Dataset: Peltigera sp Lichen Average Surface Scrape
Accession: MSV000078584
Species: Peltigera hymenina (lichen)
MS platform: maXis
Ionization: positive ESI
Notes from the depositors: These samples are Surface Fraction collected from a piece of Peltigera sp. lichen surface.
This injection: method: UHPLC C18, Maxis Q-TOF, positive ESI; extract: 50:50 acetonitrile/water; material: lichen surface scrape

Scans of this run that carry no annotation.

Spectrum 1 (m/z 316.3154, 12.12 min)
MZ|Intensity %
67.8949|4
156.0134|4
160.0970|4
169.9292|4
176.2211|4
197.8774|3
231.9514|3
241.9975|3
249.2373|4
252.8196|3
256.2618|3
276.0375|4
278.2430|3
282.2744|4
291.9978|4
294.8959|3
297.8907|3
298.1519|3
300.2982|6
308.0236|3
314.2866|3
316.3197|100

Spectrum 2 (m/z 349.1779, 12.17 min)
MZ|Intensity %
157.0691|8
162.0115|6
174.9813|6
203.1532|7
229.0925|6
270.1846|7
279.9719|7
281.9205|9
291.9874|8
295.2205|6
298.1001|6
305.9345|6
317.6584|6
326.8658|9
327.7552|7
331.1837|7
347.0346|8
347.1481|9
349.1820|100

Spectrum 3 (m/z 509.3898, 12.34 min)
MZ|Intensity %
146.0491|6
155.0721|6
173.0904|7
193.0489|7
214.1049|7
217.1914|7
239.1504|6
271.1564|6
285.1335|6
306.9057|6
327.2861|6
341.2296|6
362.9138|7
381.2232|6
402.7910|7
409.4371|6
478.8681|6
481.2666|6
493.1761|6
494.2911|6
507.2679|6
509.3936|100

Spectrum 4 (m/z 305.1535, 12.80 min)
MZ|Intensity %
95.0878|5
99.9083|4
116.0070|5
161.0955|4
162.9094|6
183.0738|4
190.8707|4
191.0632|3
200.9631|4
210.8818|4
210.9811|4
228.1262|4
233.1620|4
236.0062|5
237.8782|4
244.9163|4
245.0785|31
245.9047|4
246.0808|10
252.0475|4
257.9687|4
305.1560|100

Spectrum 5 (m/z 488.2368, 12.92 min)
MZ|Intensity %
102.9123|3
107.0478|3
122.0573|7
148.0357|10
149.0412|5
159.1153|4
168.0936|3
173.0682|3
174.0601|3
191.1434|3
201.0892|3
202.0489|3
227.1403|5
367.1875|6
368.1958|5
381.0494|3
386.2460|3
392.1595|3
456.6519|3
467.3228|3
486.2908|3
488.2406|100

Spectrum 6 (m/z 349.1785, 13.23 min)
MZ|Intensity %
147.9559|62
167.1102|79
219.1322|69
252.9207|61
262.0449|59
274.1214|72
283.1614|66
290.8492|59
291.1989|87
295.1623|85
309.0967|64
314.3784|64
315.1412|69
319.6765|77
320.9553|80
324.2012|61
328.2387|62
330.7672|84
333.2442|100
344.3701|84
346.1157|64
347.2311|61

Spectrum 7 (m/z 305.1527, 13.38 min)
MZ|Intensity %
110.0071|65
122.0081|76
159.1161|56
161.1942|57
163.1433|68
169.9082|47
172.8630|52
173.1274|54
178.2214|48
215.0413|68
215.1434|57
216.0084|57
217.8817|52
230.9126|46
237.1790|57
245.0660|59
270.9833|44
280.8751|46
286.9283|47
303.1335|100

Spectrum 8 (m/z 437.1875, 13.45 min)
MZ|Intensity %
127.9440|4
188.0297|5
230.8670|3
264.0815|4
266.0549|4
299.2595|4
300.2651|3
357.3528|3
378.9829|4
383.2805|6
389.6696|4
409.4174|4
414.0902|4
414.8885|3
415.4117|4
419.3908|4
421.3690|5
424.3432|4
425.1964|3
426.4697|4
435.2806|4
437.1926|100

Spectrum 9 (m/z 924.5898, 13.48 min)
MZ|Intensity %
130.0849|3
161.8162|4
224.1394|4
242.9261|3
247.8873|4
271.1534|4
283.0203|3
422.8070|3
437.0652|3
437.1916|100
438.1960|41
439.1978|14
440.1873|3
455.0388|3
677.9851|3
825.2668|4
843.8847|5
921.3208|3
922.0181|31
922.1650|4
923.0262|7

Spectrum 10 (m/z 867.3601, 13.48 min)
MZ|Intensity %
291.9801|3
295.7982|3
353.0105|3
437.1930|4
453.1650|100
454.1691|31
455.1672|14
456.1719|6
457.1628|3
495.0618|3

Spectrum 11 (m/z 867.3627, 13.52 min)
MZ|Intensity %
453.1653|100
454.1686|28
455.1670|13
456.1756|4
484.8195|3

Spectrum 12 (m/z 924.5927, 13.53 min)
MZ|Intensity %
253.7727|3
299.2556|6
328.0072|4
398.8309|4
437.1356|3
437.1918|100
437.3210|3
438.1951|33
439.1935|10
575.0760|3
679.9597|3
789.9764|5
870.2513|3
872.8015|3
916.3264|3
922.0124|31
922.9922|6
923.0305|3

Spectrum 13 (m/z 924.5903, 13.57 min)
MZ|Intensity %
193.1566|5
226.9549|5
239.1718|5
256.2608|4
266.9025|5
315.1154|5
319.8605|5
320.8549|4
398.0631|5
437.1916|100
438.1964|16
440.2120|4
440.2846|5
454.1470|4
582.8788|4
650.3058|4
677.9763|4
764.3775|5
788.4573|5
841.2144|4
922.0052|50
923.0197|17

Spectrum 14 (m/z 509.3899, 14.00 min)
MZ|Intensity %
109.1051|36
135.1203|43
147.0807|38
155.0105|31
156.0779|35
163.1484|45
175.1465|36
191.0937|37
200.0558|38
217.1949|36
219.0527|41
237.9982|31
286.1568|45
294.9333|35
325.8051|46
369.2285|34
410.8974|40
433.2668|32
438.1901|41
470.3015|32
483.7468|50
507.3752|100

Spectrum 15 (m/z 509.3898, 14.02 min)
MZ|Intensity %
89.9802|6
107.0852|7
133.9820|6
142.9225|6
150.1012|6
151.1443|6
173.0802|9
189.1587|6
217.1830|6
219.0172|8
293.1004|6
341.2780|7
366.2284|6
398.0482|6
409.4016|6
423.0162|7
427.1691|6
439.1945|6
492.3470|6
506.2314|7
507.3806|11
509.3942|100

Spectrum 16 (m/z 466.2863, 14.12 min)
MZ|Intensity %
93.0667|10
98.9796|9
128.9187|8
137.1314|14
155.0130|10
161.0932|9
163.1561|9
165.8749|8
181.1616|9
189.1124|9
259.2538|9
261.3238|10
309.1177|9
318.8231|8
325.2718|100
326.2742|8
327.2764|13
329.2271|9
347.1719|9
409.3719|10
448.3040|10
455.0695|8

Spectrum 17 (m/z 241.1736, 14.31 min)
MZ|Intensity %
87.0552|7
117.8472|6
123.9991|7
126.9532|6
131.0242|6
133.0864|12
134.0827|6
148.0284|6
155.1665|7
156.0678|9
171.1167|6
184.0257|6
200.1964|6
202.8921|6
204.2296|6
205.1579|7
206.1740|6
209.9695|6
218.1020|6
230.7552|6
239.1579|16
241.1761|100

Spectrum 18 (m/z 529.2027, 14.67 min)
MZ|Intensity %
117.0704|10
155.0050|7
157.0287|7
194.9921|8
226.9398|9
238.1179|15
241.1829|8
261.0976|7
289.1500|8
292.0922|13
293.0919|7
294.1020|8
354.2937|8
387.1666|8
427.2995|8
432.7808|8
442.8045|9
464.7698|8
474.2057|8
527.2448|9
527.3270|9
529.2076|100

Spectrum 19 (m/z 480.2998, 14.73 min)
MZ|Intensity %
136.1236|8
181.0566|12
216.0664|8
217.1092|15
225.1459|8
255.1405|9
258.8898|8
288.9134|9
289.1130|8
316.1976|8
320.3093|10
338.8035|9
339.2862|100
340.2878|46
340.6745|9
341.2809|9
341.3067|9
421.3632|9
461.4285|34
462.4328|12
477.4208|9
477.9277|8

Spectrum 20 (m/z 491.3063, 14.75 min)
MZ|Intensity %
141.1219|11
153.1449|7
173.0826|10
190.9172|7
195.0035|7
255.1356|47
256.1381|13
257.1513|100
258.1493|17
264.1331|7
274.1373|7
275.0377|9
275.1552|15
285.2209|8
321.1365|11
396.3142|8
413.9482|8
440.3082|9
445.2502|8
446.5068|7
446.8139|8
488.9030|10

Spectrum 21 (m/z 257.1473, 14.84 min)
MZ|Intensity %
109.1009|5
133.0805|6
139.0462|7
142.1336|6
158.0559|6
161.1512|5
167.1410|5
173.9717|6
189.8630|6
192.0744|7
195.1345|4
195.9194|5
201.9209|5
213.9177|4
215.8564|5
215.8914|5
217.8553|6
219.0820|4
219.9992|4
227.1774|5
240.1450|5
257.1503|100

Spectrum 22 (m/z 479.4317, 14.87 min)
MZ|Intensity %
125.1587|8
135.1062|12
140.9471|8
159.8977|9
201.1126|10
255.2139|9
272.2031|9
288.9779|8
321.3188|17
344.4212|9
373.3584|9
381.0197|8
381.6766|8
397.1191|9
421.3583|11
457.8240|9
461.1604|9
461.3655|10
461.4257|35
462.4269|19
477.2516|9
479.4388|100

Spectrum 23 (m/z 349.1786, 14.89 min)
MZ|Intensity %
75.0351|8
116.9092|6
200.7630|7
229.0291|7
231.0457|9
262.1930|7
281.9049|7
289.1528|22
290.1492|10
308.1385|8
315.2329|6
347.1723|11
349.1827|100

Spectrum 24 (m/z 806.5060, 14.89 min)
MZ|Intensity %
320.2317|5
337.0774|5
387.1717|7
387.8652|5
393.1277|5
410.2721|5
447.3450|5
459.2330|6
505.1125|5
509.4025|5
531.4227|5
534.8458|5
603.0613|5
644.5696|6
693.4579|7
712.2372|5
753.0040|5
778.5295|8
779.5279|6
796.0785|5
804.3719|5
806.5140|100

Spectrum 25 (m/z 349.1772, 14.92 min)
MZ|Intensity %
180.8508|8
181.1239|7
207.1125|8
220.9418|7
237.8629|6
283.8750|8
289.1487|13
290.1501|14
300.1101|10
317.3070|6
322.1614|7
347.2171|7
349.1797|100

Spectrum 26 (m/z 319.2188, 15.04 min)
MZ|Intensity %
100.8797|60
140.9616|60
184.8883|68
235.9057|68
236.1442|62
243.1010|100
298.2137|62
301.2077|95
308.8449|71

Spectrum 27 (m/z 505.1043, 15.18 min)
MZ|Intensity %
107.0976|9
139.1193|11
151.0382|14
152.0458|10
170.0671|12
173.0185|100
173.9769|9
205.0460|11
239.0181|9
249.1045|9
261.1461|9
323.0502|27
323.1942|11
324.0463|8
356.0844|15
408.3746|9
431.2754|8
433.8958|8
437.2397|10
452.1645|10
465.3841|12
485.8009|8

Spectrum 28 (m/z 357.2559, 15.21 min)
MZ|Intensity %
106.8814|6
109.1007|5
127.0023|5
127.0517|8
183.1059|6
195.1756|7
203.1839|6
209.1797|6
238.7874|7
248.9538|5
254.0419|5
287.7644|5
307.7852|5
315.1563|18
316.2827|6
319.9641|6
325.9948|7
349.0724|6
355.2272|4
355.2989|7
357.2583|100

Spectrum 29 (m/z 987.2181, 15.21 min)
MZ|Intensity %
71.9434|8
89.8951|10
172.9831|8
173.0187|90
174.0176|13
191.0245|19
205.0426|7
206.0480|9
294.9463|10
323.0464|23
355.0626|13
407.2493|11
439.3273|8
501.3923|8
505.1059|100
506.1138|29
507.0997|12
508.2657|9
509.3968|11
735.0869|8
783.9877|10
906.1950|8

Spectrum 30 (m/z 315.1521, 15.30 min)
MZ|Intensity %
139.0163|7
147.1120|9
149.1298|8
159.1060|7
171.0036|15
185.8311|7
189.0164|9
203.1388|7
223.1841|8
235.1662|7
236.9705|8
273.1467|7
276.2012|7
277.0851|7
282.1372|9
293.1822|8
300.9693|8
312.2010|10
313.1971|11
313.2331|84
313.3345|9
315.1549|100

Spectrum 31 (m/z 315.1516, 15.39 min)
MZ|Intensity %
79.9258|6
114.8499|6
133.0640|7
137.0516|6
137.1332|6
140.8736|8
147.8126|7
151.1096|6
165.0457|6
171.0015|23
183.1003|7
189.0154|7
222.0106|7
227.9484|7
245.1120|7
250.9107|6
254.1209|8
255.8658|7
257.1632|8
279.2388|6
299.1206|7
315.1542|100

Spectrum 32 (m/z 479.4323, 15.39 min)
MZ|Intensity %
120.0044|8
134.9996|10
169.0785|10
173.1295|9
186.0314|11
194.1482|11
225.1392|10
249.0100|9
321.3199|21
322.3322|16
330.2921|9
353.1820|9
392.7754|8
405.3672|9
421.3601|16
423.3749|8
444.1752|9
450.2573|9
459.0720|10
461.4247|66
462.4228|26
479.4378|100

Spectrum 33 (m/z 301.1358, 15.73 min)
MZ|Intensity %
69.9237|72
108.1364|72
120.0703|65
137.0661|59
144.0790|62
166.9816|59
173.0595|100
195.1172|65
200.9719|65
214.0327|76
221.2322|61
232.9862|72
240.1679|68
241.1498|65
245.0773|76
246.1392|79
270.0244|70
278.0703|72
283.1812|62
288.0995|65
290.1911|61
299.1690|69

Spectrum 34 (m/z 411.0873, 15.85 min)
MZ|Intensity %
91.0538|8
97.0660|6
121.0995|6
122.1069|7
131.1609|6
157.0963|7
163.1487|8
165.1659|6
175.1180|8
178.1654|6
193.1902|6
203.1784|7
217.1903|6
279.9849|6
298.8700|7
305.9410|6
357.2490|8
359.4003|7
364.3109|7
369.1363|6
409.3806|11
411.0906|100

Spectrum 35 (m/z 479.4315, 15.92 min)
MZ|Intensity %
97.0422|7
113.0313|8
171.0172|8
173.0770|8
189.1171|7
193.1178|7
216.9037|8
225.1448|8
237.1076|9
321.3229|9
342.6645|8
397.8643|7
421.3565|11
423.3766|10
424.3627|8
425.3391|8
434.2932|10
461.4257|56
462.4278|25
463.4220|13
477.6748|7
479.4312|100

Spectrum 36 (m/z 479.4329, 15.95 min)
MZ|Intensity %
61.9183|3
71.9805|3
149.0587|3
225.1376|4
229.1521|3
249.1735|3
307.1881|3
326.9691|3
411.2028|3
421.3519|9
421.7839|3
422.3514|4
422.3769|6
423.3728|4
429.4088|3
434.5301|3
461.4237|22
462.4305|8
463.4328|5
477.4099|4
477.4390|4
479.4355|100

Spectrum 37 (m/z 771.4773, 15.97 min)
MZ|Intensity %
95.0802|13
120.9573|5
127.9172|6
184.0691|6
226.9482|8
284.2342|6
301.2631|6
313.2924|6
337.1469|7
367.9713|5
419.2668|5
430.9086|6
441.1323|7
470.7678|5
479.3529|5
585.4832|6
594.2181|5
628.3016|6
693.4739|5
744.4864|5
763.3182|6
771.4841|100

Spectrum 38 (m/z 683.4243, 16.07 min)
MZ|Intensity %
82.9832|54
131.0744|60
147.9363|48
161.1334|45
175.9514|47
191.0632|50
238.1146|48
239.1662|48
250.0576|46
265.9547|48
267.2638|48
353.0482|47
365.0789|54
373.0549|49
408.3109|45
479.2871|45
496.4493|45
597.3262|71
613.3690|70
627.2737|51
679.4696|58
681.4446|100

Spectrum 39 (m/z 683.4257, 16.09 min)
MZ|Intensity %
172.0680|3
205.0721|4
229.1160|3
243.1232|3
271.1531|3
282.8158|3
287.1536|3
342.1972|3
347.1190|3
463.2482|3
510.4622|2
523.0673|3
530.8481|3
548.3099|3
553.7858|2
598.3229|4
599.1708|3
626.6448|3
681.4176|2
681.5059|3
681.6047|3
683.4313|100

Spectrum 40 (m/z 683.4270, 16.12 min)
MZ|Intensity %
117.0942|3
131.9987|3
226.9551|3
239.0951|3
259.1045|4
272.1570|4
409.0950|3
442.3026|3
497.8687|3
502.2305|4
516.5284|3
544.9503|3
597.3047|4
613.7477|3
627.3127|4
649.0583|3
663.3135|3
677.2780|3
680.3479|3
680.4234|3
681.5529|4
683.4318|100

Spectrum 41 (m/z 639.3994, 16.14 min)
MZ|Intensity %
142.0598|3
173.0774|3
269.0141|3
274.1341|3
283.2781|3
325.2407|3
333.2436|3
396.0132|3
426.3069|3
430.2098|3
486.9468|3
502.2084|4
530.5688|4
549.2801|3
560.1226|3
567.3130|3
598.7864|3
610.0800|3
613.6790|3
630.5025|3
636.4236|3
639.4080|100

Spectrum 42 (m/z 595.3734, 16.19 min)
MZ|Intensity %
146.0903|2
155.0675|2
171.0647|2
174.0846|2
188.8357|2
211.1914|2
230.0937|2
238.0503|2
243.1194|3
288.9378|2
313.2924|3
313.7752|2
392.2798|2
414.3379|2
416.0453|2
420.3597|2
431.3424|2
485.5212|2
498.2162|2
569.9548|2
575.4514|2
595.3818|100

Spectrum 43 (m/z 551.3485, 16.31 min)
MZ|Intensity %
122.0608|3
124.9406|3
127.0382|4
136.1192|3
171.0620|5
173.0854|3
181.0810|3
184.1121|3
199.0910|3
215.0838|7
261.1368|3
401.3229|4
426.2068|3
443.2455|3
462.2170|3
483.3217|3
512.5110|3
513.8727|3
526.2913|3
542.2826|3
549.2628|3
551.3533|100

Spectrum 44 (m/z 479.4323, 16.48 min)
MZ|Intensity %
53.9558|7
128.0770|7
133.0666|10
169.0764|7
182.0922|8
188.9781|9
201.1664|8
225.1413|10
257.0936|7
286.1027|8
297.1247|8
307.2830|8
310.2628|8
376.2641|7
420.8615|11
421.3631|15
422.3635|8
424.2615|8
444.4994|7
461.4284|100
462.4325|14
479.4385|86

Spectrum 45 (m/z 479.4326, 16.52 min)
MZ|Intensity %
125.0806|3
193.0632|3
217.1004|3
225.1402|12
305.8779|3
321.3301|3
370.3872|3
405.2793|3
416.9540|3
421.3603|8
422.3669|6
423.3737|3
441.3418|4
460.5061|3
461.2760|4
461.4247|23
462.4280|13
463.4341|4
468.4374|3
477.3144|3
477.4156|4
479.4365|100

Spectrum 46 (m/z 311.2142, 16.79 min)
MZ|Intensity %
80.0343|5
133.0570|4
145.1194|4
151.0728|3
185.1636|4
187.1705|4
190.1040|4
204.0242|4
216.2768|3
221.1466|4
246.9005|3
256.9236|4
270.9593|3
277.6908|4
278.0192|4
278.6900|4
293.2050|3
306.1873|4
308.1688|4
309.1338|6
309.2020|66
311.2184|100

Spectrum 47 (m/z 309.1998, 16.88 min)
MZ|Intensity %
111.0371|1
111.0553|1
111.1170|1
118.1129|1
136.0540|1
137.1403|1
149.0221|1
152.0483|1
165.0560|3
176.0303|1
179.1016|1
211.0434|1
221.1500|3
222.1566|1
229.1492|1
263.0343|1
274.7142|1
303.6785|1
304.1955|1
306.1839|1
307.1577|3
309.2030|100

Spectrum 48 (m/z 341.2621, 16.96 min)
MZ|Intensity %
147.0469|7
156.9792|5
208.9096|6
263.1962|5
339.1158|5
339.1671|5
339.2147|6
341.2660|100

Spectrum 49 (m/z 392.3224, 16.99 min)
MZ|Intensity %
82.0322|46
94.0639|64
103.8843|63
132.0789|59
149.0132|67
152.0804|71
172.1103|59
173.1143|86
174.1187|49
207.1584|47
208.0187|51
209.1254|49
282.7092|50
293.0458|50
309.1979|55
320.2459|66
331.1725|53
341.6752|51
349.1212|58
390.2841|100

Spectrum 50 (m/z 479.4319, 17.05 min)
MZ|Intensity %
99.0446|24
116.1333|25
125.1068|24
126.1094|23
159.0680|22
159.1132|24
251.1226|25
269.8959|24
321.2825|25
321.3254|36
325.2654|22
421.3475|27
422.3605|22
423.3751|78
424.3900|34
437.1062|23
445.7834|27
451.0349|29
461.4320|100
477.3175|38
477.4277|36
477.4882|24

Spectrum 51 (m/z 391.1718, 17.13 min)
MZ|Intensity %
92.9283|12
111.1161|14
122.9749|9
170.9495|10
192.1347|11
199.0432|10
203.1414|12
211.1453|9
239.7572|9
240.9885|11
265.1951|13
267.1662|10
267.2020|11
272.1143|14
317.1683|10
324.1144|10
347.1414|9
349.1765|11
363.7182|9
371.3074|10
374.2856|9
391.1748|100

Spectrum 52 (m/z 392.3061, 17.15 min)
MZ|Intensity %
145.0960|34
149.1250|39
166.0901|37
172.1153|29
191.1761|36
192.9746|41
218.7698|47
220.1674|33
221.1800|100
221.2585|35
222.1743|37
235.0563|44
249.1646|33
251.1920|33
257.1383|30
311.2908|39
347.3310|37
349.2403|42
381.8209|33
389.2932|35
390.2795|34
392.3098|93

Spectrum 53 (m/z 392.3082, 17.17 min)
MZ|Intensity %
125.1343|19
133.0827|20
148.1132|24
175.9541|22
178.1129|22
197.9695|19
209.1167|22
214.1315|24
221.2497|28
226.9494|20
255.2079|20
290.2213|23
292.2423|20
299.2932|25
311.2733|20
317.2220|20
319.8578|19
359.2082|20
362.0316|19
377.1837|21
382.7354|25
392.3128|100

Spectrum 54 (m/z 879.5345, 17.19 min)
MZ|Intensity %
141.0867|9
149.0375|7
160.1774|7
217.1045|100
218.1092|11
219.0054|6
219.1085|13
226.9504|8
280.0783|8
283.0239|8
285.0244|7
336.9238|7
392.3112|7
467.1427|7
476.2549|6
492.2012|6
515.4623|7
574.4919|6
622.4628|6
654.3284|7
666.8049|8
876.4451|7

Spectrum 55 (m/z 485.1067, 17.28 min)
MZ|Intensity %
114.9522|7
118.8602|7
129.9597|7
135.1243|7
142.9981|8
149.0855|9
179.1066|7
325.2865|9
347.1962|7
371.8168|7
392.6606|8
405.6995|7
428.3324|7
464.4270|8
481.3531|8
482.2940|7
482.3748|10
482.7863|9
483.2786|9
483.3101|12
483.3950|7
485.1096|100

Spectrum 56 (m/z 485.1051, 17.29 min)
MZ|Intensity %
148.9767|34
149.1298|29
256.0766|34
269.2822|28
316.2266|30
354.3359|29
359.3553|29
360.1590|31
388.3239|30
391.2671|30
396.1682|30
407.3704|36
408.3834|31
421.1842|30
425.3692|30
447.2803|30
468.8951|29
481.2428|34
482.2943|100
482.8026|32
483.3048|60
483.3626|75

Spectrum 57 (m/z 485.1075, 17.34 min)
MZ|Intensity %
132.0858|3
164.9711|3
187.1493|2
205.2035|3
221.1904|3
257.1862|2
264.9654|2
309.1804|2
313.2781|3
332.3181|2
357.3546|2
378.2783|3
379.2816|3
396.9053|3
438.7607|4
442.3104|2
457.9437|2
482.1411|3
482.3055|7
482.8232|2
483.3693|9
485.1123|100

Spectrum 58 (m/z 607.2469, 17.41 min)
MZ|Intensity %
115.0827|6
172.0995|6
173.0767|17
209.0215|6
225.0312|11
265.9606|6
283.8814|6
290.9063|6
294.9361|6
305.1698|6
347.1415|7
427.5224|6
473.2360|7
474.2152|6
492.2075|9
509.3916|8
519.2418|9
547.2361|17
567.0021|6
579.2578|13
605.3650|8
607.2516|100

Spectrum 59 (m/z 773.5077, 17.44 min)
MZ|Intensity %
158.9600|12
172.9750|7
184.0698|10
193.0847|7
213.2406|6
219.2257|6
237.2230|8
243.0783|6
282.0629|6
287.2005|7
311.2576|7
315.2143|7
342.3073|6
366.1435|6
390.2077|7
393.2862|9
442.6747|7
495.2923|12
519.2935|9
634.8970|9
771.5076|18
773.5105|100

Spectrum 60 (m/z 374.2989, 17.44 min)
MZ|Intensity %
97.0972|6
101.0613|7
111.0510|6
130.0516|7
133.1030|9
147.0730|7
167.0324|7
184.9904|6
187.0944|6
223.1092|7
232.1414|9
277.1440|6
305.1567|7
306.1806|7
315.1577|6
329.2387|6
332.9887|6
372.1511|6
372.1783|7
372.7350|7
374.3008|100

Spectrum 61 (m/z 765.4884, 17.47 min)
MZ|Intensity %
62.0655|5
147.1140|5
235.1839|6
242.7711|5
255.8530|6
265.9624|5
271.9728|6
281.1684|5
333.2721|5
369.8777|5
373.4462|6
374.3024|6
386.3954|5
393.2968|100
394.2994|30
395.2953|7
498.2812|5
498.3878|5
501.2102|5
539.3328|5
761.6063|11
765.4969|34

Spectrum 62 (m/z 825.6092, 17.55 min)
MZ|Intensity %
158.9623|11
162.1177|8
168.9651|10
171.0073|9
256.0925|9
261.2462|8
280.8949|11
282.1740|10
323.2411|9
372.6936|9
393.2971|100
394.3028|32
441.3158|11
455.3125|29
456.3199|15
507.1496|9
598.0663|11
649.5650|9
687.4641|11
690.0287|9
742.4614|9
823.5564|15

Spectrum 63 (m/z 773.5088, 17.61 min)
MZ|Intensity %
97.0265|7
159.0779|6
165.1265|8
184.0721|7
226.9473|14
311.2520|6
335.2546|8
355.0693|6
391.0807|7
393.2965|9
403.2777|11
419.2080|8
433.0330|6
495.2855|23
496.3008|7
497.3061|9
519.2858|24
612.4700|13
630.4459|6
643.1025|6
771.4293|6
773.5135|100
